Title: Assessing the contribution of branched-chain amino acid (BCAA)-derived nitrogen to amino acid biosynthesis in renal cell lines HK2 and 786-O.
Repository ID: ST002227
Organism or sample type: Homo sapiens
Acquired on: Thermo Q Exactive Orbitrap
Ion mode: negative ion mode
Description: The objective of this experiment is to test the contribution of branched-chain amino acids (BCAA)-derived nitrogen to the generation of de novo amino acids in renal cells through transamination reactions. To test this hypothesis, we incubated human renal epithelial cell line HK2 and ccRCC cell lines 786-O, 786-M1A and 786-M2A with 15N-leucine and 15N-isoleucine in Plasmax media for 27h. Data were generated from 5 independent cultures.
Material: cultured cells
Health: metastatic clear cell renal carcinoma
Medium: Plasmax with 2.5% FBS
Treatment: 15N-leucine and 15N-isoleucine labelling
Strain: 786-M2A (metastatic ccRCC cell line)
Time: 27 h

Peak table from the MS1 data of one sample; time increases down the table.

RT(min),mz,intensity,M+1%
17.56,269.927,8.0e5,-
17.56,303.909,5.8e5,-
17.56,188.930,5.5e5,-
17.56,208.954,4.2e5,-
17.56,503.824,3.8e5,-
17.56,537.831,3.5e5,-
17.56,257.922,2.7e5,-
17.56,470.837,2.4e5,-
17.56,323.904,2.4e5,-
17.56,480.852,2.3e5,-
17.58,726.747,7.1e5,-
17.58,207.953,5.4e5,-
17.58,609.790,5.4e5,-
17.58,662.773,5.3e5,-
17.58,162.981,5.2e5,-
17.58,100.996,4.1e5,-
17.58,166.950,3.6e5,-
17.58,228.899,3.4e5,-
17.58,165.973,3.1e5,-
17.58,610.823,3.0e5,-
17.58,205.965,2.7e5,-
17.58,188.965,2.6e5,-
17.58,396.860,2.3e5,-
17.58,340.908,2.2e5,-
17.58,736.734,2.2e5,-
17.58,334.958,2.2e5,-
17.58,141.981,2.1e5,-
17.58,184.993,1.3e5,-
17.58,142.982,1.3e5,-
17.58,122.981,1.2e5,-
17.58,122.954,1.1e5,-
17.58,166.979,1.1e5,-
17.58,91.996,8.3e4,-
17.60,82.974,4.5e5,-
17.60,370.872,3.4e5,-
17.60,651.784,3.3e5,-
17.60,712.753,3.2e5,-
17.60,191.950,3.0e5,-
17.60,246.929,2.7e5,-
17.60,416.870,2.1e5,-
17.60,124.983,2.1e5,-
17.60,553.804,2.1e5,-
17.60,162.976,1.0e5,-
17.63,606.788,8.4e5,-
17.63,359.870,6.9e5,-
17.63,681.751,6.8e5,-
17.63,587.796,6.7e5,-
17.63,228.957,6.0e5,-
17.63,356.374,5.5e5,-
17.63,376.370,4.5e5,-
17.63,648.766,4.5e5,-
17.63,701.747,4.1e5,-
17.63,670.759,4.1e5,-
17.63,162.982,3.4e5,-
17.63,432.872,3.4e5,-
17.63,418.857,3.1e5,-
17.63,617.776,2.8e5,-
17.63,534.814,2.0e5,-
17.63,571.799,1.8e5,-
17.63,188.914,1.7e5,-
17.63,590.792,9.5e4,-
17.65,302.890,7.6e5,-
17.65,409.356,6.3e5,-
17.65,469.823,5.8e5,-
17.65,378.865,4.7e5,-
17.65,392.880,4.6e5,-
17.65,575.787,4.3e5,-
17.65,595.784,3.7e5,-
17.65,656.752,3.2e5,-
17.65,498.844,2.8e5,-
17.65,450.816,2.6e5,-
17.65,625.763,2.4e5,-
17.65,505.827,2.1e5,-
17.65,511.811,1.0e5,-
17.67,684.736,4.9e5,-
17.67,206.917,4.6e5,-
17.67,465.834,4.0e5,-
17.67,636.757,3.7e5,-
17.67,584.806,3.2e5,-
17.67,478.841,2.8e5,-
17.67,417.343,2.6e5,-
17.67,484.830,2.2e5,-
17.67,728.726,2.1e5,-
17.67,678.747,2.1e5,-
17.67,178.930,1.9e5,-
17.67,134.973,1.9e5,-
17.67,735.736,1.8e5,-
17.67,591.761,1.8e5,-
17.67,80.013,1.1e5,-
17.69,371.846,7.8e5,-
17.69,622.762,6.2e5,-
17.69,474.805,5.3e5,-
17.69,312.894,4.8e5,-
17.69,391.842,4.4e5,-
17.69,206.928,4.2e5,-
17.69,518.795,3.3e5,-
17.69,477.810,3.3e5,-
17.69,603.770,2.6e5,-
17.69,364.361,2.4e5,-
17.69,200.957,2.1e5,-
17.69,262.915,1.8e5,-
17.69,494.815,1.7e5,-
17.69,224.921,1.6e5,-
17.71,532.772,7.8e5,-
17.71,594.746,6.9e5,-
17.71,660.718,6.6e5,-
17.71,162.947,4.3e5,-
17.71,472.832,4.0e5,-
17.71,161.957,3.6e5,-
17.71,580.769,3.0e5,-
17.71,485.797,2.7e5,-
17.71,405.848,2.7e5,-
17.71,700.709,2.7e5,-
17.71,556.751,2.5e5,-
17.71,379.833,2.4e5,-
17.71,600.779,2.0e5,-
17.71,85.986,1.8e5,-
17.71,652.728,1.6e5,-
17.71,158.950,1.5e5,-
17.71,299.881,1.5e5,-
17.73,293.898,8.4e5,-
17.73,488.781,8.1e5,-
17.73,410.835,7.4e5,-
17.73,272.900,6.3e5,-
17.73,286.916,5.4e5,-
17.73,220.944,3.9e5,-
17.73,375.844,3.6e5,-
17.73,638.735,3.4e5,-
17.73,166.936,3.2e5,-
17.73,676.691,2.7e5,-
17.73,548.746,2.6e5,-
17.73,198.962,2.5e5,-
17.73,662.716,2.5e5,-
17.73,342.882,2.1e5,-
17.73,481.808,1.9e5,-
17.73,300.872,1.8e5,-
17.73,280.882,1.7e5,-
17.73,390.850,1.6e5,-
17.73,183.965,1.5e5,-
17.73,596.743,1.5e5,-
17.73,360.851,7.6e4,-
17.73,346.852,7.0e4,-
17.75,187.934,5.5e5,-
17.75,140.939,4.8e5,-
17.75,570.727,3.8e5,-
17.75,344.852,3.6e5,-
17.75,384.815,3.5e5,-
17.75,306.867,3.2e5,-
17.75,426.808,3.1e5,-
17.75,309.872,2.9e5,-
17.75,97.984,2.8e5,-
17.75,253.906,2.8e5,-
17.75,238.897,2.8e5,-
17.75,180.952,2.2e5,-
17.75,415.837,2.0e5,-
17.75,490.779,2.0e5,-
17.75,610.719,2.0e5,-
17.75,184.946,1.8e5,-
17.75,269.880,1.8e5,-
17.75,440.802,1.7e5,-
17.75,744.699,1.5e5,-
17.75,466.761,1.4e5,-
17.75,616.752,1.3e5,-
17.75,488.808,1.3e5,-
17.78,388.852,7.6e5,-
17.78,450.787,5.0e5,-
17.78,344.862,4.8e5,-
17.78,404.825,4.2e5,-
17.78,464.763,4.0e5,-
17.78,358.799,2.4e5,-
17.78,504.756,2.1e5,-
17.78,174.918,1.8e5,-
17.78,413.835,1.7e5,-
17.78,360.836,1.4e5,-
17.78,328.867,1.3e5,-
17.78,122.972,1.3e5,-
17.78,428.805,1.2e5,-
17.78,222.903,1.0e5,-
17.78,480.737,9.8e4,-
17.78,550.743,5.3e4,-
17.80,194.907,8.4e5,-
17.80,282.887,5.7e5,-
17.80,141.973,4.7e5,-
17.80,154.915,4.7e5,-
17.80,398.791,2.8e5,-
17.80,260.905,2.5e5,-
17.80,410.823,2.1e5,-
17.80,240.890,2.1e5,-
17.80,360.826,2.0e5,-
17.80,534.769,1.6e5,-
17.80,466.790,1.4e5,-
17.80,449.791,1.4e5,-
17.80,298.861,1.0e5,-
17.80,442.781,9.8e4,-
17.80,123.980,9.4e4,-
17.80,284.885,9.2e4,-
17.80,572.726,9.1e4,-
17.80,320.834,8.5e4,-
17.80,204.882,8.2e4,-
17.82,238.888,6.8e5,-
